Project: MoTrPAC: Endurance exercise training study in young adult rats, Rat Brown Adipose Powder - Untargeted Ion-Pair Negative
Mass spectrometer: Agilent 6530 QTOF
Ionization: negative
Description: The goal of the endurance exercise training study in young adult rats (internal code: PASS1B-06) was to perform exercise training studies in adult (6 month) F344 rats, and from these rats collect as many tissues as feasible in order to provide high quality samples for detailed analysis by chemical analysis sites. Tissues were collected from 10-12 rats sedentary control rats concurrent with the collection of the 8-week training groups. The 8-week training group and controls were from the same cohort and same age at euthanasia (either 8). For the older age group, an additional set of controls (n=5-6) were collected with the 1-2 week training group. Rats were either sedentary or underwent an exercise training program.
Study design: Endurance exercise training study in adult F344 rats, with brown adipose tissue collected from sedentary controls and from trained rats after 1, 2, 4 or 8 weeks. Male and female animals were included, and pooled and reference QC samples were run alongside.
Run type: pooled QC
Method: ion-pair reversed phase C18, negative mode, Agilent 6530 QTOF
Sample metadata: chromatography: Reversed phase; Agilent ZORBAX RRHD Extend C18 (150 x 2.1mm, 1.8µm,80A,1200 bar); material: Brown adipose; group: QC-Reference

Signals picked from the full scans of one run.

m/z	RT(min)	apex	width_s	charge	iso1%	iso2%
573.964	4.10	2.0e3	29	-	-	-
472.862	4.10	1.9e3	15	-	-	-
218.007	4.10	1.8e3	28	-	-	-
452.921	4.10	1.8e3	18	-	-	-
408.830	4.10	1.7e3	6	-	-	-
553.939	4.10	1.7e3	24	-	-	-
429.949	4.12	4.8e3	27	-	-	-
435.965	4.12	4.2e3	27	-	-	-
412.933	4.12	2.9e3	30	-	-	-
494.936	4.12	2.8e3	28	-	-	-
674.943	4.12	2.1e3	25	-	-	-
349.938	4.12	1.9e3	21	-	-	-
525.899	4.15	1.8e3	22	-	-	-
616.928	4.17	2.1e3	24	-	-	-
640.966	4.17	1.7e3	6	-	-	-
416.979	4.19	3.7e3	26	-	-	-
605.911	4.19	2.3e3	27	-	-	-
372.888	4.19	1.7e3	9	-	-	-
598.958	4.20	2.9e3	26	1	45	77
455.994	4.20	2.8e3	27	-	-	-
436.951	4.20	2.5e3	8	-	-	-
593.950	4.20	2.2e3	25	-	-	-
558.965	4.20	2.2e3	23	-	-	-
632.956	4.20	2.0e3	24	-	-	-
474.968	4.22	5.0e3	27	-	-	-
529.924	4.22	4.4e3	27	-	-	-
296.900	4.22	2.3e3	21	-	-	-
352.948	4.22	2.2e3	26	-	-	-
390.965	4.22	2.0e3	18	-	-	-
614.921	4.22	2.0e3	9	-	-	-
647.894	4.22	1.9e3	25	-	-	-
550.953	4.22	1.9e3	20	-	-	-
511.951	4.24	4.1e3	25	-	-	-
505.000	4.24	2.7e3	16	-	-	-
534.925	4.24	2.7e3	24	-	-	-
431.944	4.24	2.3e3	24	-	-	-
471.936	4.24	1.8e3	28	-	-	-
463.012	4.25	5.1e3	24	-	-	-
456.995	4.25	4.2e3	27	-	-	-
400.979	4.25	3.0e3	27	-	-	-
492.946	4.25	2.9e3	23	-	-	-
583.853	4.25	1.9e3	22	-	-	-
392.965	4.27	5.7e3	29	-	-	-
491.966	4.27	2.3e3	13	-	-	-
413.979	4.30	1.9e3	12	-	-	-
282.085	4.34	2.6e3	7	-	-	-
324.998	4.34	1.9e3	4	-	-	-
231.956	4.35	3.4e3	5	-	-	-
132.030	4.37	6.4e3	6	-	-	-
287.050	4.37	4.9e3	5	-	-	-
229.998	4.37	4.2e3	9	-	-	-
317.980	4.37	2.7e3	7	-	-	-
303.014	4.37	2.5e3	6	-	-	-
386.988	4.37	2.2e3	8	-	-	-
436.055	4.37	2.0e3	4	-	-	-
266.947	4.42	4.7e3	8	-	-	-
282.940	4.42	2.1e3	4	-	-	-
462.970	4.42	2.0e3	9	-	-	-
335.049	4.45	3.0e3	7	-	-	-
342.983	4.47	2.2e3	10	-	-	-
166.013	4.47	2.1e3	9	-	-	-
484.906	4.49	1.8e3	17	-	-	-
482.982	4.50	2.2e3	14	-	-	-
282.956	4.50	2.0e3	8	-	-	-
380.958	4.50	1.8e3	8	-	-	-
410.939	4.54	2.7e3	74	-	-	-
531.920	4.54	2.7e3	42	-	-	-
341.000	4.54	2.2e3	15	-	-	-
600.953	4.54	1.8e3	9	-	-	-
518.950	4.54	1.8e3	17	-	-	-
631.954	4.54	1.8e3	12	-	-	-
365.135	4.55	3.2e3	9	-	-	-
558.954	4.55	2.1e3	7	-	-	-
525.898	4.57	2.1e3	17	-	-	-
593.951	4.57	2.0e3	8	-	-	-
687.911	4.57	2.0e3	71	-	-	-
450.924	4.57	1.9e3	13	-	-	-
616.927	4.57	1.8e3	15	1	54	-
598.956	4.59	2.5e3	9	-	-	-
607.903	4.59	1.8e3	15	-	-	-
498.984	4.60	3.5e3	18	-	-	-
456.995	4.60	3.3e3	65	-	-	-
605.912	4.60	2.2e3	18	-	-	-
505.936	4.60	2.2e3	11	-	-	-
474.968	4.62	5.0e3	49	-	-	-
381.009	4.62	5.0e3	18	-	-	-
480.985	4.62	3.6e3	46	-	-	-
353.964	4.62	2.0e3	15	-	-	-
558.964	4.62	1.9e3	6	-	-	-
592.939	4.62	1.8e3	61	-	-	-
429.949	4.64	5.6e3	16	-	-	-
374.993	4.64	5.1e3	77	-	-	-
556.971	4.64	3.6e3	17	-	-	-
534.923	4.64	2.2e3	18	-	-	-
552.885	4.64	2.0e3	15	-	-	-
638.973	4.64	1.8e3	46	-	-	-
296.899	4.64	1.8e3	17	-	-	-
492.946	4.65	2.6e3	16	-	-	-
368.924	4.65	2.2e3	24	-	-	-
611.926	4.67	2.8e3	19	-	-	-
538.996	4.67	2.3e3	15	-	-	-
573.965	4.67	2.2e3	23	-	-	-
476.966	4.69	2.5e3	19	-	-	-
338.032	4.70	2.9e3	8	-	-	-
331.091	4.70	2.2e3	9	-	-	-
124.008	4.70	1.8e3	10	-	-	-
103.921	4.72	3.2e3	9	-	-	-
372.992	4.72	2.8e3	12	-	-	-
280.012	4.72	2.6e3	9	-	-	-
480.050	4.72	2.5e3	9	-	-	-
586.042	4.72	2.5e3	11	-	-	-
470.976	4.72	2.1e3	12	-	-	-
562.051	4.72	1.9e3	9	-	-	-
482.991	4.72	1.8e3	15	-	-	-
477.951	4.72	1.8e3	11	-	-	-
506.037	4.72	1.7e3	8	-	-	-
413.096	4.72	1.7e3	11	-	-	-
246.075	4.74	6.6e3	9	-	-	-
351.133	4.74	6.2e3	6	-	-	-
340.034	4.74	5.5e3	8	-	-	-
422.037	4.74	5.0e3	9	-	-	-
442.083	4.74	4.1e3	7	-	-	-
504.039	4.74	3.5e3	10	-	-	-
445.092	4.74	3.5e3	5	-	-	-
527.094	4.74	3.4e3	5	-	-	-
500.006	4.74	3.1e3	6	-	-	-
199.851	4.74	3.0e3	34	-	-	-
419.029	4.74	2.8e3	11	-	-	-
360.163	4.74	2.5e3	5	-	-	-
498.022	4.74	2.5e3	12	-	-	-
173.102	4.74	2.5e3	7	-	-	-
173.962	4.74	2.4e3	11	-	-	-
379.976	4.74	2.4e3	11	-	-	-
451.113	4.74	2.3e3	5	-	-	-
342.030	4.74	2.3e3	9	-	-	-
443.089	4.74	2.2e3	4	-	-	-
603.080	4.74	2.1e3	5	-	-	-
591.126	4.74	2.0e3	5	-	-	-
537.002	4.74	2.0e3	11	-	-	-
420.035	4.74	1.9e3	9	-	-	-
433.136	4.74	1.9e3	5	-	-	-
518.152	4.74	1.8e3	7	-	-	-
614.180	4.74	1.8e3	4	-	-	-
427.118	4.75	4.6e3	7	1	28	-
509.122	4.75	4.0e3	8	-	-	-
394.948	4.75	3.0e3	4	-	-	-
337.927	4.75	3.0e3	10	-	-	-
424.033	4.75	2.7e3	9	-	-	-
577.019	4.75	2.4e3	9	-	-	-
538.001	4.75	2.3e3	16	-	-	-
634.974	4.75	2.2e3	11	-	-	-
540.007	4.75	2.1e3	10	-	-	-
455.000	4.75	2.0e3	9	-	-	-
479.954	4.75	1.9e3	11	-	-	-
436.149	4.75	1.9e3	7	-	-	-
485.031	4.75	1.9e3	6	-	-	-
691.101	4.75	1.8e3	6	-	-	-
255.105	4.75	1.8e3	8	-	-	-
580.025	4.77	3.3e3	10	-	-	-
486.066	4.77	2.7e3	10	-	-	-
501.028	4.77	2.7e3	9	-	-	-
346.056	4.77	2.6e3	8	-	-	-
328.077	4.77	2.4e3	9	-	-	-
454.995	4.77	1.9e3	10	-	-	-
377.938	4.77	1.9e3	12	-	-	-
476.959	4.79	2.3e3	14	-	-	-
446.053	4.79	1.8e3	11	-	-	-
114.934	4.79	1.8e3	76	-	-	-
394.958	4.80	2.3e3	8	-	-	-
436.948	4.82	1.7e3	6	-	-	-
159.940	4.84	4.0e3	52	-	-	-
244.014	4.90	1.8e3	9	-	-	-
436.959	4.92	1.9e3	8	-	-	-
598.958	4.95	2.4e3	44	-	-	-
510.935	4.95	2.0e3	55	-	-	-
530.920	4.95	1.9e3	17	-	-	-
587.937	4.95	1.9e3	46	-	-	-
234.866	4.95	1.8e3	30	-	-	-
398.982	4.97	5.7e3	69	-	-	-
516.955	4.97	3.7e3	55	-	-	-
394.962	4.97	2.3e3	21	-	-	-
207.967	4.97	2.2e3	62	-	-	-
623.881	4.97	2.1e3	29	-	-	-
436.952	4.97	1.9e3	30	-	-	-
489.908	4.97	1.7e3	27	-	-	-
534.927	4.99	2.1e3	36	-	-	-
303.902	4.99	1.8e3	13	-	-	-
518.953	5.00	2.1e3	39	-	-	-
512.943	5.00	1.9e3	10	-	-	-
507.925	5.00	1.8e3	26	-	-	-
390.858	5.02	2.1e3	38	-	-	-
645.088	5.02	2.0e3	10	-	-	-
235.978	5.02	1.9e3	23	-	-	-
576.942	5.02	1.8e3	22	-	-	-
540.971	5.02	1.8e3	27	-	-	-
605.036	5.04	5.1e3	10	1	31	-
428.026	5.04	3.6e3	12	-	-	-
627.017	5.04	1.9e3	11	-	-	-
631.956	5.04	1.9e3	23	1	64	-
450.923	5.04	1.8e3	21	-	-	-
